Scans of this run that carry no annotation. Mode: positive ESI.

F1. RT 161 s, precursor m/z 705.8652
Product m/z,INTENSITY
129.0984,100
705.8654,94
186.0822,70
397.1968,29
285.1488,15
216.0927,14
169.0556,14
84.0785,12
228.1642,11
615.3300,10
242.1812,10
130.1014,9
398.2023,8
686.3677,8
269.1050,8
182.0770,6
158.0889,6
500.2697,6
510.2777,6
86.0940,6
587.2986,6
329.1725,5
187.0827,5
361.1659,5
171.1084,5
615.8361,5
489.2180,5
569.2894,5
606.3287,4
697.3621,4
136.0724,4
471.2113,4
606.8249,4
129.0621,4
256.1217,4
240.1296,4

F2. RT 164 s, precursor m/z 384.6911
Product m/z,INTENSITY
129.0978,100
120.0770,79
110.0672,79
136.0716,64
84.0785,35
86.0940,35
167.0862,26
195.0816,25
186.1190,17
178.0545,16
216.0912,16
122.0679,11
266.1530,11
105.0619,10
121.0806,9
137.0750,9
358.1390,9
84.0416,9
141.0983,9
130.0993,7
169.0910,7
240.1273,7
255.1383,7
119.0455,7
231.1092,6
150.0615,6
155.0829,6
181.0547,6
103.0513,6
323.1721,6
230.1217,6
196.0879,6
288.1349,6
168.1045,5
177.0721,5
139.0816,5

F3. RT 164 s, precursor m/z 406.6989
Product m/z,INTENSITY
120.0769,100
239.1430,69
129.0973,35
86.0937,33
273.1954,29
316.1971,28
384.2603,24
256.1686,23
110.0681,21
268.1683,19
203.0597,17
185.0974,16
84.0785,16
173.1215,16
401.2849,16
159.0869,15
307.6836,15
132.0959,15
316.6987,13
186.1222,12
121.0810,11
136.0709,11
231.1064,11
157.0562,10
175.0665,10
157.1030,10
84.0432,10
240.1410,10
88.0371,9
237.1266,9
185.0502,8
201.1467,8
205.0914,8
170.0542,8
368.2276,8
285.1945,8

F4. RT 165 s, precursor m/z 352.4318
Product m/z,INTENSITY
110.0677,100
120.0767,97
129.0972,83
136.0703,56
86.0938,27
84.0782,22
195.0827,19
167.0861,17
235.1112,15
276.1451,12
91.0521,11
121.0796,11
151.0816,11
186.1190,11
83.0581,10
273.1427,10
122.0657,9
138.0636,9
178.0539,8
266.1527,8
166.0535,8
197.0953,8
271.0927,8
226.1130,8
130.0996,7
156.0748,7
137.0721,7
93.0412,7
103.0492,7
141.0969,6
162.0970,6
95.0576,6
216.0967,6
231.1131,6
154.0818,6
288.1593,6

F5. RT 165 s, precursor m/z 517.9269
Product m/z,INTENSITY
120.0765,100
166.0806,53
129.0978,52
186.0809,44
84.0784,16
169.0553,13
242.1779,10
360.1403,9
121.0795,9
145.0557,8
273.1106,8
299.1619,7
129.0613,7
167.0833,6
237.1162,6
202.0749,6
152.0289,6
141.0612,6
171.1069,5
488.2306,5
86.0940,5
187.0834,5
249.1112,5
149.0546,5
342.1301,4
103.0510,4
153.0970,4
175.0651,4
271.0950,4
514.2804,4
131.0447,4
110.0672,4
130.1002,4
158.0870,3
180.1064,3
254.1415,3

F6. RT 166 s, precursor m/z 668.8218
Product m/z,INTENSITY
216.0905,100
129.0979,78
166.0807,77
120.0764,73
253.1100,39
105.0622,26
101.0675,25
257.1161,21
242.1786,20
84.0424,16
329.1712,15
84.0784,15
240.0898,14
199.0647,13
181.0539,13
344.1469,13
217.0938,11
129.0610,11
175.0661,11
188.0968,10
147.0716,10
207.1057,10
167.0826,9
240.1268,9
195.1070,8
136.0706,8
327.1190,7
472.2350,7
273.1097,7
223.0999,7
146.0866,7
304.1196,7
198.0806,6
121.0792,6
186.0807,6
171.0701,6

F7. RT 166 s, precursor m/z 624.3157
Product m/z,INTENSITY
622.0098,100
129.0974,13
539.9896,10
216.0907,8
200.0962,4
397.1952,4
101.0679,3
557.9992,3
477.9744,3
240.1266,3
84.0788,3
328.1531,2
475.9788,2
239.1432,2

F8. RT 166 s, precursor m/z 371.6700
Product m/z,INTENSITY
110.0679,100
235.0736,37
129.0985,29
252.1019,23
86.0938,18
84.0783,17
156.0739,13
120.0768,12
223.1453,11
104.0498,11
224.1029,10
207.0811,9
280.0975,9
130.1022,9
365.1247,8
116.0663,8
251.1457,8
338.1166,8
148.0807,7
366.1125,7
190.0558,7
365.1793,7
111.0690,6
136.0705,6
234.0863,6
134.0462,5
226.1067,5
108.0522,5
201.0622,5
162.0598,5
165.0723,5
320.1090,5
115.0848,5
72.0776,5
178.1259,5
175.1129,5

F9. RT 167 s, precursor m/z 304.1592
Product m/z,INTENSITY
129.0979,100
169.1281,88
84.0786,68
104.0498,36
136.0712,36
124.1078,27
86.0939,21
240.1634,17
172.1096,16
217.1305,15
226.1484,14
70.0638,10
293.1417,9
61.0106,8
141.0975,8
130.1010,8
257.1893,8
170.1304,7
119.0448,7
165.0496,7
182.0766,5
123.0407,5
147.1083,5
152.1025,5
91.0515,5
222.1520,4
252.1618,4
113.1031,4
85.0812,4
205.1284,4
101.1045,4
197.1217,3
130.0843,3
74.0587,3
139.0827,3
275.1992,3

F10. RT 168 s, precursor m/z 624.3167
Product m/z,INTENSITY
622.0111,100
539.9898,10
477.9745,4
558.0003,4
129.0977,3
475.9778,3

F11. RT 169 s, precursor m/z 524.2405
Product m/z,INTENSITY
120.0769,100
110.0678,32
129.0983,22
225.0912,18
207.1066,12
121.0805,9
186.1178,9
406.1613,8
202.0751,8
197.0967,7
103.0515,5
84.0787,4
493.1899,4
388.1507,4
157.0556,4
159.1084,4
162.0860,4
136.0707,4
312.1207,3
235.0996,3
182.0757,3
454.2290,3
216.0912,3
179.0874,3
188.0973,3
482.2236,3
171.1073,3
111.0704,3
287.1621,3
269.1049,3
208.0661,3
152.0786,2
86.0942,2
208.1083,2
407.1626,2
187.1019,2

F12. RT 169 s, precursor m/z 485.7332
Product m/z,INTENSITY
129.0975,100
86.0940,83
136.0711,68
110.0676,68
120.0762,60
215.1323,39
84.0785,35
132.0971,35
253.0849,27
195.0832,25
203.0602,24
225.0904,23
186.0829,22
239.1424,22
201.1174,22
199.1746,21
240.1241,21
205.0917,20
366.1641,20
310.1072,17
166.0811,15
231.1049,15
247.1173,14
84.0417,14
130.1007,13
88.0367,12
222.1173,12
404.2142,12
171.1076,12
217.0721,12
185.0513,11
257.1533,11
423.1887,11
348.1544,11
431.2483,11
101.0687,11

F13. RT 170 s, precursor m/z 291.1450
Product m/z,INTENSITY
120.0768,100
136.0712,54
228.1752,48
157.1039,28
112.0826,23
169.1277,22
211.1497,20
119.0456,16
123.0404,16
256.1692,13
165.0485,13
124.1079,11
103.0515,11
91.0512,10
70.0637,10
289.0879,8
121.0794,7
137.0734,7
140.0773,6
147.0369,6
110.0689,5
229.1744,5
115.0834,4
98.0572,4
255.1851,4
212.1508,4
113.0670,3
120.0474,3
194.1252,3
152.1023,3
175.1136,3
170.1325,3
182.0749,3
238.1607,2
95.0469,2

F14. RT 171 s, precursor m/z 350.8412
Product m/z,INTENSITY
136.0716,100
120.0771,49
110.0674,25
129.0984,22
119.0454,19
91.0516,16
195.0825,14
167.0865,14
176.1128,10
137.0743,9
122.0678,7
178.0571,6
84.0789,6
121.0797,5
147.0387,5
129.0612,5
150.0598,5
295.1808,5
257.1314,4
103.0502,4
159.1079,4
342.1483,3
212.1119,3
279.1633,3
168.1091,3
170.0872,3
269.1525,3
101.0681,2
86.0951,2
107.0455,2
186.1194,2
120.0494,2
207.1060,2
118.0602,2
285.1267,2
131.0785,2

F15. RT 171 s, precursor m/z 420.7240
Product m/z,INTENSITY
129.0985,100
130.0459,76
147.0720,45
84.0784,24
84.0428,23
86.0939,22
148.0551,21
185.1230,16
315.1535,16
224.1702,16
141.0980,16
218.1063,15
120.0774,13
242.1803,11
102.0523,11
169.0924,11
341.2077,10
268.1605,10
252.1623,10
396.2508,10
355.2602,10
130.0995,9
414.2591,9
112.0841,9
270.1731,9
167.1133,8
155.1135,8
228.1292,8
136.0700,8
70.0639,8
227.1054,7
240.1233,7
101.0684,7
254.1429,7
199.1016,7
367.2245,7

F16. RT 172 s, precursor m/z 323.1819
Product m/z,INTENSITY
110.0680,100
129.0981,42
86.0940,28
84.0786,21
181.1025,20
209.0991,16
120.0768,10
306.1096,10
136.0788,9
111.0703,9
157.1280,8
166.0549,5
138.0634,4
87.0969,4
234.1355,4
262.1211,4
70.0654,4
84.0441,3
216.1288,3
187.0684,3
93.0435,3
304.1635,3
259.1512,3
95.0571,2
208.1131,2
251.1427,2
185.1218,2
182.1042,2
186.1185,2
83.0572,2
137.0860,2
141.0609,2

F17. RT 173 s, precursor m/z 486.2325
Product m/z,INTENSITY
136.0716,100
129.0985,72
165.0496,65
120.0770,62
182.0757,44
429.1976,26
84.0788,19
86.0943,18
123.0400,17
176.1018,17
230.1440,17
221.1224,15
301.1055,11
186.0837,11
147.0393,10
137.0747,10
119.0456,10
201.1178,8
121.0801,7
314.1735,7
212.1329,7
166.0535,7
430.2007,6
130.1009,6
183.0788,5
286.1791,5
269.1538,5
249.1173,5
411.1875,4
244.0863,4
271.1331,4
357.2126,4
186.1172,4
297.1500,4
386.1934,4
155.1136,3

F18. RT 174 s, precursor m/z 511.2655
Product m/z,INTENSITY
120.0771,100
129.0983,64
186.0818,60
166.0811,47
84.0787,20
169.0556,19
330.1316,14
242.1798,13
141.0981,10
299.1633,9
121.0803,9
330.1674,8
141.0616,8
70.0638,8
129.0621,8
145.0564,7
152.0295,7
219.1026,7
86.0942,7
167.0846,6
243.1023,6
202.0765,6
158.0883,5
130.1012,5
187.0853,5
443.2134,5
180.1080,5
370.1633,5
254.1425,5
103.0515,5
149.0553,4
458.2245,4
347.1936,4
285.1466,4
498.2527,4
84.0424,4

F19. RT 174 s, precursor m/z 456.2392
Product m/z,INTENSITY
129.0982,100
110.0679,96
86.0942,84
136.0725,67
226.1108,62
145.0920,51
120.0768,39
84.0784,28
434.6880,27
304.1507,27
322.1344,25
215.1327,24
209.0909,24
155.0764,23
173.0872,23
127.0813,23
199.1765,22
313.1401,21
243.1375,20
199.1027,18
225.0910,17
227.0997,16
287.1270,16
406.1769,15
70.0632,15
197.1236,15
119.0457,14
377.1682,13
183.1428,13
141.0969,13
435.1882,13
419.1772,13
181.1002,12
142.1179,11
303.1367,11
184.1027,11

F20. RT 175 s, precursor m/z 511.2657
Product m/z,INTENSITY
120.0772,100
129.0981,72
186.0821,52
166.0813,47
84.0784,21
169.0561,16
242.1787,13
330.1306,11
129.0614,10
70.0634,9
121.0801,9
84.0420,9
141.0619,9
299.1635,9
141.0984,8
145.0567,7
202.0777,7
86.0942,7
243.1018,7
330.1674,7
157.0928,7
167.0832,7
161.0863,6
253.1100,6
219.1039,6
187.0853,6
152.0302,5
158.0881,5
285.1460,5
254.1428,5
458.2241,5
180.1083,5
189.0826,4
130.1008,4
101.0679,4
240.1279,4

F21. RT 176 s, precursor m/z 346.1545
Product m/z,INTENSITY
120.0769,100
110.0680,47
209.0972,34
192.0709,29
166.0564,21
136.0785,21
181.1030,20
166.0813,18
187.1382,13
233.1224,12
263.1066,11
112.0840,8
225.1652,8
103.0512,7
70.0644,7
148.0802,7
86.0942,7
157.1016,6
121.0807,6
235.1106,5
190.1274,5
84.0421,5
270.1866,5
242.1908,5
130.0477,5
318.1363,5
193.0739,4
148.0547,4
138.0613,4
177.0981,4
167.0785,4
268.1344,4
164.0770,4
209.1297,3
234.1260,3
193.1055,3

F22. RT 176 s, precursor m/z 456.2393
Product m/z,INTENSITY
136.0711,100
129.0985,60
110.0672,52
120.0768,51
86.0942,21
303.1368,21
145.0933,20
84.0785,18
119.0455,18
226.1120,16
215.1305,14
182.0766,14
70.0649,13
304.1561,13
137.0755,13
157.1052,11
320.1637,11
84.0428,10
165.0480,9
199.1745,9
183.1450,9
127.0826,9
173.0886,9
147.0398,9
338.2079,8
188.0656,8
230.1081,8
268.1684,8
225.0908,8
112.0847,8
243.1325,8
344.1762,7
123.0387,7
129.0625,7
329.2032,7
337.1870,7

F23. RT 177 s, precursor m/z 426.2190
Product m/z,INTENSITY
129.0988,100
401.1681,59
136.0723,56
86.0943,48
157.1290,42
240.1286,35
329.1833,31
84.0785,24
120.0772,20
241.1243,20
226.1139,16
185.1240,16
258.1463,14
286.1442,13
112.0830,10
244.1238,10
402.1700,10
130.0992,10
243.1285,10
199.1024,9
115.0834,9
110.0675,9
272.1188,9
84.0425,9
129.0629,9
70.0645,8
102.0523,8
373.1634,8
312.1590,7
198.1188,7
157.1033,7
355.1543,6
146.0878,6
215.1333,6
418.1943,6
227.0981,6

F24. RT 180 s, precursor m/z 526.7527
Product m/z,INTENSITY
136.0722,100
398.2425,62
182.0771,46
165.0503,38
268.1347,36
86.0949,35
381.2166,27
370.2480,25
251.1015,21
242.1451,20
131.1141,19
511.3261,18
483.3304,18
297.1013,17
242.1673,15
283.6862,15
399.2458,14
112.0839,14
285.1611,12
216.0607,11
104.0500,11
225.1661,11
230.0708,10
119.0462,10
364.1907,10
137.0754,9
123.0409,8
353.2216,8
202.0774,8
237.0799,8
225.1222,8
382.2196,7
157.1046,7
147.0396,7
226.1146,7
262.0655,6

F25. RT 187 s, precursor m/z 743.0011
Product m/z,INTENSITY
120.0785,100
207.1096,39
235.1037,20
217.0816,17
304.1184,15
286.1007,15
110.0687,15
189.0845,14
121.0816,12
743.0014,10
162.0883,9
676.2856,8
267.1046,7
396.1442,7
208.1129,6
199.0683,6
259.0892,6
129.0998,6
182.0779,6
495.2115,6
102.0534,6
226.1506,5
157.0578,5
147.0736,5
175.0670,5
281.1452,4
186.0845,4
658.9660,4
373.1304,3
268.0888,3
658.6302,3
103.0532,3
525.3310,3
159.0874,3
305.1185,3
378.1329,3

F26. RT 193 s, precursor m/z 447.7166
Product m/z,INTENSITY
110.0697,100
86.0954,30
273.1311,24
136.0735,23
301.1256,13
437.2086,10
322.1826,9
201.1209,8
166.0580,8
228.1093,7
229.1149,7
111.0719,7
159.0739,6
251.1465,6
120.0791,5
183.1098,5
409.2150,4
274.1340,4
304.1736,4
138.0638,4
187.0690,4
157.1317,4
223.1523,3
345.1398,3
234.1206,3
300.1508,3
302.1287,3
319.1362,3
438.2120,2
137.0762,2
83.0600,2
129.0997,2
323.1852,2
93.0436,2
87.0980,2

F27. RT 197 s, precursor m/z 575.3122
Product m/z,INTENSITY
159.0893,100
357.1882,25
258.1564,24
258.1200,12
160.0922,11
187.0844,8
171.1109,8
286.1519,8
358.1909,6
143.1159,6
241.1313,5
130.0627,4
219.1306,4
456.2538,4
259.1598,4
230.1261,3
132.0784,3
129.1001,3
388.1815,3
240.1317,2
428.2604,2
312.1658,2
201.1212,2
170.0578,2
405.2095,2
259.1237,2
186.1245,2
213.1350,2

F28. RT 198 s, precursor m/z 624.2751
Product m/z,INTENSITY
622.0219,100
539.9991,10
477.9826,4
558.0107,4
475.9891,2
217.0792,2

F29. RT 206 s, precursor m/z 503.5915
Product m/z,INTENSITY
120.0788,100
110.0694,33
136.0739,17
129.1010,14
86.0952,12
121.0823,11
217.0941,10
186.1215,9
159.0883,7
165.0515,6
182.0787,6
185.1620,6
103.0525,6
257.1365,5
130.0621,5
262.1143,5
237.1304,5
70.0647,5
219.1201,4
220.1056,4
326.1447,4
287.1482,4
175.0853,4
351.1753,4
112.0849,4
141.1000,4
245.0884,4
285.1328,3
170.0586,3
493.2632,3
115.0840,3
234.1205,3
72.0804,3
229.1507,3
187.0709,3
213.1567,3

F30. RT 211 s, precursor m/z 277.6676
Product m/z,INTENSITY
120.0788,100
129.1002,32
103.0525,22
121.0816,11
84.0804,10
260.1948,6
130.0815,4
93.0687,4
147.1095,2
104.0572,2
243.1659,2
118.0625,2

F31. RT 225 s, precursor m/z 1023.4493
Product m/z,INTENSITY
1023.4498,100
263.1389,24
818.3436,21
877.8846,20
891.8776,15
818.8512,15
878.3858,14
892.3871,13
120.0799,13
104.0512,9
789.8425,9
274.0958,9
957.9072,8
332.1184,8
957.3940,8
878.8835,8
958.4034,6
504.2077,6
790.3333,6
819.3481,6
826.3752,6
672.7948,6
790.8346,5
892.8802,5
893.3832,5
486.1923,5
809.3430,5
183.1480,5
227.0948,5
596.2778,4
375.1632,4
205.0948,4
186.0848,4
279.1140,4
410.2058,4
204.0869,4

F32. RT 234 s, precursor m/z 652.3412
Product m/z,INTENSITY
136.0735,100
207.1095,31
120.0791,25
129.1006,23
166.0841,17
183.1471,15
297.1232,12
104.0518,12
235.1039,11
137.0763,10
211.1415,8
208.1129,7
84.0798,6
342.1548,6
110.0694,5
544.3004,5
185.0901,5
538.2676,5
86.0959,5
460.2187,4
195.0850,4
553.6357,4
510.2754,4
455.2321,4
553.3028,4
119.0473,4
227.1007,4
121.0816,3
543.9694,3
70.0645,3
228.1703,3
398.2132,3
249.1187,3
226.1520,3
516.7603,3
446.2213,3

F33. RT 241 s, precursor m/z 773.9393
Product m/z,INTENSITY
480.2740,100
462.2635,48
126.0205,33
481.2768,30
337.2498,19
355.2607,16
463.2666,15
498.2845,12
482.2745,10
338.2533,6
464.2658,5
319.2405,5
356.2634,4
499.2885,4
161.1308,3
159.1157,3
450.2646,3
208.0620,3

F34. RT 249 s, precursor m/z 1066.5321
Product m/z,INTENSITY
895.9272,100
896.4278,99
896.9295,50
1066.5314,43
228.1316,38
200.1370,27
341.2157,26
897.4331,25
435.2319,13
323.2037,10
952.4667,9
952.9694,8
897.9329,7
1057.5288,7
1057.0234,6
183.1112,6
342.2185,5
324.1886,5
1037.5125,5
621.3078,4
438.2676,4
953.4754,4
1058.0271,4
252.1322,4
566.2650,4
722.3595,4
518.2484,4
953.9726,4
438.2098,4
210.1218,3
778.4158,3
201.1389,3
496.2717,3
536.2581,3
410.2161,3
229.1357,3

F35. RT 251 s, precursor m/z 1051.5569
Product m/z,INTENSITY
391.1937,100
226.1162,26
213.1569,24
392.1970,22
312.2258,21
538.2610,13
1051.5566,12
669.3737,10
832.4138,10
185.1625,9
374.1661,9
294.1429,6
457.2240,5
518.2508,5
554.3499,5
879.5075,5
198.1205,4
425.3080,4
539.2644,4
277.1171,4
496.2669,4
1042.5470,4
997.4788,4
313.2271,4
120.0797,3
833.4120,3
226.1519,3
536.2608,3
393.1974,3
276.1318,3
373.1837,3
670.3768,3
342.1987,3
358.1582,3
685.3476,3
214.1619,3

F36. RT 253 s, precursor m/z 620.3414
Product m/z,INTENSITY
540.0013,100
558.0112,40
477.9836,38
475.9894,24
229.1517,21
393.9662,19
455.9821,17
415.9690,12
413.9724,10
541.0043,10
331.9515,10
351.9573,8
261.1564,8
233.1623,7
457.9784,6
129.1010,6
329.9550,6
120.0794,5
353.9529,5
289.9428,5
287.9443,5
559.0150,4
373.9622,4
395.9621,4
349.9627,4
333.9466,3
230.1532,3
125.9909,3
269.9318,3
247.9262,3
290.9225,3
291.9351,3
352.9413,3
478.9845,3
354.9362,2
493.9980,2

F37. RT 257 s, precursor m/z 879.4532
Product m/z,INTENSITY
525.2294,100
526.2322,34
879.4532,25
360.1518,23
355.2302,20
245.1257,20
217.1308,17
653.2866,12
101.0697,11
199.1784,11
227.1725,10
263.0997,8
635.2761,8
428.1772,8
471.1835,8
281.1103,7
527.2347,6
654.2901,5
361.1550,5
120.0791,5
356.2337,4
714.3749,4
636.2744,4
246.1287,3
242.1472,3
599.3493,3
218.1343,3
488.2090,3
373.1832,3
452.2827,2
472.1867,2
209.0896,2
378.1617,2
429.1808,2

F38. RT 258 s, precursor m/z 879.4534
Product m/z,INTENSITY
525.2305,100
526.2338,33
355.2308,24
360.1527,23
217.1317,22
245.1267,19
879.4556,19
227.1729,11
101.0698,11
199.1783,11
635.2770,10
653.2859,10
263.0999,9
471.1814,8
428.1758,6
356.2345,6
281.1105,5
654.2866,5
120.0790,5
636.2813,5
246.1296,4
527.2343,4
242.1487,4
218.1342,4
86.0957,4
361.1546,4
714.3813,3
488.2079,3
507.2164,3
378.1610,3
209.0899,3
429.1804,3
166.0840,3
599.3494,3
373.1844,2
200.1820,2

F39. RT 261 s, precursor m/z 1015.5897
Product m/z,INTENSITY
462.2640,100
480.2743,44
463.2666,29
498.2849,24
337.2507,16
481.2766,12
464.2713,11
516.2948,8
499.2886,7
482.2785,4
338.2542,4
500.2885,3
517.2977,3

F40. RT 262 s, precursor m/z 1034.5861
Product m/z,INTENSITY
462.2643,100
480.2747,48
498.2852,31
463.2678,30
481.2779,15
337.2499,12
516.2955,11
499.2881,10
464.2654,9
1031.5845,7
1032.5879,5
482.2762,4
517.2987,4
338.2537,3
500.2868,3

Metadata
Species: Mus musculus
MS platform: impact
Study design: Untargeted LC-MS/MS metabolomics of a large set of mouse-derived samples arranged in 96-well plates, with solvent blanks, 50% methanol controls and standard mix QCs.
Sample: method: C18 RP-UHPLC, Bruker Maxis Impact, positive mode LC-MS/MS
